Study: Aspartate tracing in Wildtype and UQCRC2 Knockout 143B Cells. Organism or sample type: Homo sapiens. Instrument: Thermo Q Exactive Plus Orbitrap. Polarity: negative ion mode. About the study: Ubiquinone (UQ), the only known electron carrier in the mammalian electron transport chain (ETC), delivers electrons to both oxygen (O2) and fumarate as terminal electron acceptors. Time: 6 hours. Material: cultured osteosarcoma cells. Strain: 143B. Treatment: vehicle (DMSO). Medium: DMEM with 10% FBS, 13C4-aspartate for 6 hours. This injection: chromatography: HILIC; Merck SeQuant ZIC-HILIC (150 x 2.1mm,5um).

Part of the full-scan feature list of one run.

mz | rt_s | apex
106.040 | 337 | 1.1e6
129.054 | 337 | 2.9e5
132.055 | 337 | 2.8e5
121.039 | 337 | 2.7e5
109.039 | 337 | 2.5e5
217.082 | 343 | 1.9e6
237.091 | 344 | 3.3e5
128.034 | 348 | 2.0e7
123.044 | 348 | 9.8e5
143.070 | 350 | 3.4e5
339.123 | 350 | 2.8e5
150.016 | 350 | 2.7e5
279.060 | 351 | 4.6e5
146.965 | 351 | 4.5e5
93.033 | 353 | 3.9e6
148.042 | 353 | 1.0e6
213.012 | 353 | 4.7e5
121.028 | 354 | 9.9e5
208.028 | 354 | 4.2e5
76.969 | 354 | 3.3e5
203.082 | 356 | 2.1e6
141.091 | 356 | 2.5e5
204.085 | 358 | 2.4e5
187.071 | 360 | 5.8e5
129.054 | 360 | 2.9e5
76.969 | 361 | 3.6e5
76.969 | 366 | 3.9e5
74.023 | 366 | 2.5e5
106.040 | 367 | 1.0e6
107.035 | 367 | 3.2e5
101.023 | 369 | 2.3e5
146.045 | 370 | 3.7e6
116.034 | 370 | 3.6e5
74.023 | 370 | 3.4e5
129.054 | 370 | 3.0e5
98.023 | 370 | 2.7e5
93.033 | 377 | 3.7e6
106.040 | 380 | 5.0e5
121.039 | 380 | 2.4e5
76.969 | 382 | 5.5e5
93.033 | 389 | 3.8e6
129.054 | 389 | 3.1e5
121.039 | 389 | 2.8e5
106.040 | 392 | 5.8e5
116.070 | 395 | 5.1e6
143.070 | 395 | 3.5e5
91.021 | 395 | 2.8e5
129.054 | 396 | 2.8e5
94.979 | 399 | 1.6e6
154.946 | 399 | 3.5e5
93.033 | 401 | 3.7e6
76.969 | 401 | 6.0e5
172.957 | 401 | 5.7e5
151.025 | 401 | 3.7e5
76.969 | 408 | 5.7e5
93.033 | 409 | 3.6e6
123.044 | 409 | 9.2e5
114.055 | 411 | 6.1e5
93.033 | 417 | 3.6e6
391.154 | 417 | 1.0e6
180.065 | 418 | 9.0e6
383.122 | 418 | 1.5e6
202.048 | 418 | 6.3e5
399.096 | 418 | 3.3e5
354.031 | 419 | 5.3e5
194.905 | 421 | 3.1e5
170.996 | 422 | 3.5e5
212.023 | 424 | 7.2e5
129.054 | 424 | 2.6e5
121.039 | 425 | 2.6e5
93.033 | 427 | 3.5e6
106.040 | 430 | 6.8e5
135.028 | 431 | 2.4e5
93.033 | 435 | 3.6e6
76.969 | 437 | 5.8e5
116.070 | 443 | 8.1e5
123.044 | 444 | 9.4e5
121.039 | 444 | 2.4e5
93.033 | 446 | 3.6e6
106.040 | 446 | 1.4e6
107.035 | 446 | 4.8e5
132.055 | 446 | 3.0e5
109.039 | 446 | 2.8e5
135.029 | 447 | 2.4e6
116.927 | 447 | 4.5e5
367.105 | 450 | 2.6e5
129.054 | 451 | 2.7e5
94.036 | 451 | 2.7e5
76.969 | 453 | 5.5e5
305.045 | 453 | 2.7e5
245.043 | 454 | 1.3e6
116.927 | 456 | 4.7e5
121.039 | 460 | 2.4e5
181.071 | 463 | 1.8e6
129.091 | 464 | 1.7e6
123.044 | 469 | 9.1e5
195.810 | 470 | 3.9e5
134.893 | 472 | 1.5e6
208.934 | 472 | 5.4e5
116.070 | 472 | 5.2e5
92.927 | 472 | 3.4e5
202.071 | 472 | 2.3e5
210.931 | 472 | 2.2e5
217.048 | 473 | 2.2e6
129.091 | 473 | 1.6e6
132.867 | 473 | 3.8e5
136.890 | 475 | 4.7e5
165.039 | 475 | 4.2e5
157.036 | 475 | 3.6e5
78.958 | 475 | 2.9e5
290.088 | 475 | 2.8e5
275.054 | 478 | 4.5e5
89.023 | 478 | 4.3e5
152.871 | 479 | 2.3e5
308.098 | 480 | 1.8e6
256.095 | 481 | 9.4e5
318.096 | 481 | 8.6e5
171.005 | 482 | 3.2e6
197.021 | 482 | 8.0e5
329.005 | 482 | 3.4e5
72.008 | 482 | 2.4e5
549.175 | 484 | 5.1e5
118.050 | 485 | 1.4e7
242.079 | 485 | 9.8e6
292.072 | 485 | 5.0e6
74.023 | 485 | 1.4e6
78.958 | 485 | 4.3e5
130.061 | 488 | 4.2e5
145.061 | 488 | 3.7e5
215.032 | 492 | 1.3e7
154.061 | 492 | 1.8e6
88.039 | 492 | 1.4e6
162.841 | 492 | 8.1e5
164.839 | 492 | 7.7e5
208.934 | 492 | 4.9e5
163.839 | 492 | 4.6e5
130.050 | 492 | 3.1e5
166.834 | 492 | 2.8e5
196.064 | 492 | 2.5e5
195.050 | 493 | 2.7e6
96.968 | 493 | 8.6e5
347.075 | 493 | 7.4e5
168.042 | 493 | 7.1e5
165.836 | 493 | 4.5e5
246.057 | 493 | 4.1e5
210.931 | 493 | 2.2e5
307.114 | 495 | 3.5e5
698.078 | 495 | 4.2e5
121.028 | 496 | 6.5e5
346.055 | 496 | 6.4e5
576.030 | 496 | 4.9e5
160.841 | 496 | 3.9e5
162.838 | 496 | 3.8e5
98.965 | 496 | 2.4e5
80.915 | 498 | 5.5e5
78.917 | 498 | 4.9e5
540.053 | 498 | 2.5e6
134.893 | 499 | 1.7e6
136.890 | 499 | 5.7e5
197.807 | 499 | 5.5e5
132.867 | 499 | 4.5e5
109.039 | 499 | 4.1e5
199.804 | 499 | 2.9e5
134.864 | 499 | 2.7e5
349.073 | 499 | 3.0e5
662.102 | 500 | 1.1e6
203.019 | 500 | 6.7e5
130.086 | 500 | 6.1e5
145.054 | 502 | 4.9e5
129.091 | 505 | 1.5e6
218.066 | 505 | 6.7e5
139.983 | 505 | 4.5e5
125.034 | 505 | 3.6e5
325.125 | 505 | 3.4e5
291.131 | 505 | 2.2e5
313.113 | 505 | 1.0e6
459.169 | 505 | 5.4e5
493.119 | 505 | 2.6e5
145.061 | 506 | 7.8e7
127.050 | 506 | 8.9e6
126.002 | 506 | 7.7e5
130.086 | 506 | 7.1e5
146.058 | 506 | 5.7e5
101.071 | 506 | 3.5e5
167.042 | 506 | 2.2e5
487.178 | 508 | 3.1e5
438.115 | 508 | 2.4e5
292.058 | 508 | 4.8e5
94.979 | 509 | 9.5e5
129.037 | 509 | 3.9e5
98.023 | 509 | 2.4e5
132.055 | 509 | 2.4e5
144.065 | 510 | 1.1e6
130.086 | 510 | 7.4e5
125.005 | 510 | 3.1e5
129.054 | 510 | 2.9e5
124.006 | 512 | 3.2e7
79.956 | 512 | 1.0e6
121.028 | 512 | 9.2e5
271.004 | 512 | 8.7e5
466.123 | 512 | 1.4e6
231.062 | 513 | 1.2e6
249.022 | 513 | 4.5e5
396.005 | 513 | 2.2e5
188.055 | 515 | 2.2e7
170.045 | 515 | 8.6e5
94.979 | 516 | 1.1e6
144.065 | 516 | 1.1e6
341.108 | 516 | 4.8e5
191.065 | 516 | 4.4e5
431.090 | 518 | 5.3e6
261.072 | 518 | 7.3e5
129.091 | 519 | 1.7e6
123.044 | 519 | 9.5e5
121.028 | 519 | 9.2e5
76.969 | 520 | 4.3e5
614.157 | 521 | 2.4e5
88.039 | 522 | 2.5e5
78.958 | 523 | 4.2e6
106.040 | 523 | 1.0e6
94.979 | 523 | 1.0e6
123.044 | 523 | 8.9e5
288.065 | 524 | 4.9e5
306.076 | 525 | 4.8e7
129.091 | 525 | 1.7e6
272.088 | 525 | 1.6e6
309.086 | 525 | 9.0e5
122.984 | 525 | 6.0e5
104.034 | 525 | 4.7e5
254.078 | 525 | 2.9e5
134.046 | 525 | 2.4e5
152.533 | 525 | 2.2e5
121.028 | 526 | 9.1e5
123.901 | 526 | 2.8e5
306.091 | 526 | 2.3e5
168.042 | 528 | 3.7e6
218.035 | 528 | 1.0e6
106.040 | 528 | 7.4e5
228.063 | 528 | 4.0e5
220.032 | 528 | 3.1e5
114.018 | 528 | 3.1e5
489.142 | 528 | 2.7e5
78.958 | 529 | 6.6e6
130.050 | 529 | 1.9e6
95.960 | 529 | 5.4e5
182.058 | 530 | 7.0e6
244.059 | 530 | 2.8e6
214.048 | 530 | 9.8e5
152.010 | 530 | 5.3e5
280.035 | 530 | 4.2e5
96.968 | 532 | 8.8e6
102.055 | 532 | 8.2e6
129.091 | 532 | 1.6e6
104.034 | 532 | 9.1e5
114.018 | 532 | 7.7e5
74.023 | 532 | 6.0e5
146.038 | 532 | 4.9e5
131.044 | 532 | 4.1e5
130.050 | 533 | 3.0e6
88.039 | 533 | 1.8e6
129.037 | 533 | 8.5e5
115.002 | 533 | 4.2e5
121.039 | 533 | 3.2e5
146.052 | 533 | 2.2e5
329.111 | 534 | 5.7e5
123.044 | 535 | 9.8e5
123.901 | 535 | 3.3e5
147.042 | 535 | 3.0e5
133.060 | 535 | 2.7e5
146.045 | 536 | 7.6e7
174.040 | 536 | 4.0e7
128.034 | 536 | 1.6e7
178.053 | 536 | 3.3e6
149.055 | 536 | 2.3e6
121.028 | 536 | 1.0e6
112.039 | 536 | 3.0e5
115.039 | 536 | 2.4e5
130.050 | 538 | 3.0e6
143.106 | 538 | 1.4e6
114.018 | 538 | 1.1e6
94.979 | 538 | 1.0e6
130.086 | 538 | 8.2e5
131.081 | 538 | 5.8e5
156.029 | 538 | 5.3e5
103.058 | 538 | 4.7e5
89.023 | 538 | 4.1e5
177.050 | 538 | 2.9e5
105.065 | 538 | 2.4e5
315.081 | 539 | 3.7e5
135.039 | 540 | 4.3e5
174.087 | 540 | 2.7e5
88.039 | 542 | 3.2e6
74.023 | 542 | 3.7e5
115.002 | 543 | 8.5e5
301.065 | 543 | 2.4e5
132.029 | 545 | 2.4e7
136.042 | 545 | 8.2e6
93.033 | 545 | 3.5e6
91.049 | 545 | 1.0e6
135.039 | 545 | 5.1e5
119.016 | 545 | 2.3e5
94.979 | 546 | 1.2e6
78.958 | 548 | 1.0e6
426.022 | 548 | 9.4e5
76.969 | 548 | 4.6e5
171.005 | 548 | 4.0e5
287.049 | 548 | 2.6e5
143.070 | 549 | 3.4e5
121.039 | 549 | 2.5e5
88.039 | 550 | 2.5e6
613.139 | 552 | 5.1e5
210.028 | 553 | 7.4e5
117.018 | 555 | 3.4e5
606.074 | 555 | 1.4e7
609.084 | 555 | 1.4e6
78.958 | 558 | 1.9e6
129.018 | 558 | 4.4e5
302.533 | 558 | 3.2e5
130.086 | 561 | 8.3e5
338.988 | 561 | 1.7e6
398.955 | 561 | 4.3e5
268.916 | 561 | 3.4e5
380.944 | 561 | 2.6e5
93.033 | 562 | 3.4e6
96.968 | 562 | 2.7e6
168.990 | 562 | 1.9e6
147.029 | 562 | 1.7e6
117.018 | 562 | 5.8e5
76.969 | 562 | 4.7e5
89.023 | 562 | 3.8e5
476.074 | 563 | 4.3e5
129.054 | 563 | 2.8e5
246.968 | 565 | 4.1e5
145.013 | 569 | 2.8e5
275.125 | 570 | 3.7e5
106.040 | 571 | 4.2e5
94.979 | 574 | 1.4e6
101.023 | 574 | 8.9e5
116.927 | 574 | 4.8e5
194.905 | 574 | 3.8e5
143.106 | 575 | 1.3e6
145.013 | 575 | 1.0e6
173.008 | 575 | 6.6e5
111.007 | 575 | 2.5e5
116.070 | 577 | 4.4e5
107.035 | 578 | 3.4e5
78.958 | 579 | 5.9e6
229.011 | 579 | 1.0e6
123.901 | 579 | 2.4e5
326.988 | 579 | 2.3e5
123.044 | 581 | 9.4e5
216.928 | 581 | 3.8e5
143.070 | 581 | 3.1e5
334.879 | 581 | 7.3e5
412.869 | 582 | 4.0e5
91.021 | 582 | 2.6e5
101.059 | 584 | 3.2e5
259.022 | 584 | 5.1e5
121.028 | 585 | 9.2e5
96.968 | 587 | 2.1e7
292.923 | 587 | 1.3e6
115.002 | 587 | 5.6e5
610.799 | 587 | 2.5e5
194.945 | 588 | 8.7e6
176.935 | 588 | 8.1e6
158.924 | 588 | 9.8e5
89.023 | 588 | 4.4e5
414.845 | 590 | 3.3e6
512.822 | 590 | 1.4e6
221.059 | 590 | 1.1e6
94.979 | 590 | 9.7e5
314.905 | 590 | 4.0e5
390.900 | 590 | 3.4e5
107.035 | 590 | 2.9e5
98.972 | 590 | 2.3e5
333.059 | 590 | 4.2e5
78.958 | 591 | 1.4e7
137.026 | 591 | 2.5e6
168.990 | 591 | 1.4e6
134.016 | 591 | 9.6e5
128.034 | 591 | 5.8e5
93.033 | 592 | 3.6e6
129.091 | 592 | 1.8e6
121.028 | 592 | 9.6e5
78.958 | 594 | 1.5e7
89.023 | 595 | 6.9e5
116.070 | 595 | 4.2e5
94.979 | 597 | 9.8e5
130.086 | 597 | 7.1e5
101.059 | 597 | 3.1e5
133.013 | 598 | 3.2e7
96.968 | 598 | 1.5e7
115.002 | 598 | 4.6e6
137.026 | 598 | 4.2e6
123.044 | 598 | 9.9e5
119.016 | 598 | 5.1e5
136.023 | 598 | 4.2e5
275.021 | 598 | 3.5e5
71.012 | 600 | 3.3e5
107.035 | 600 | 2.9e5
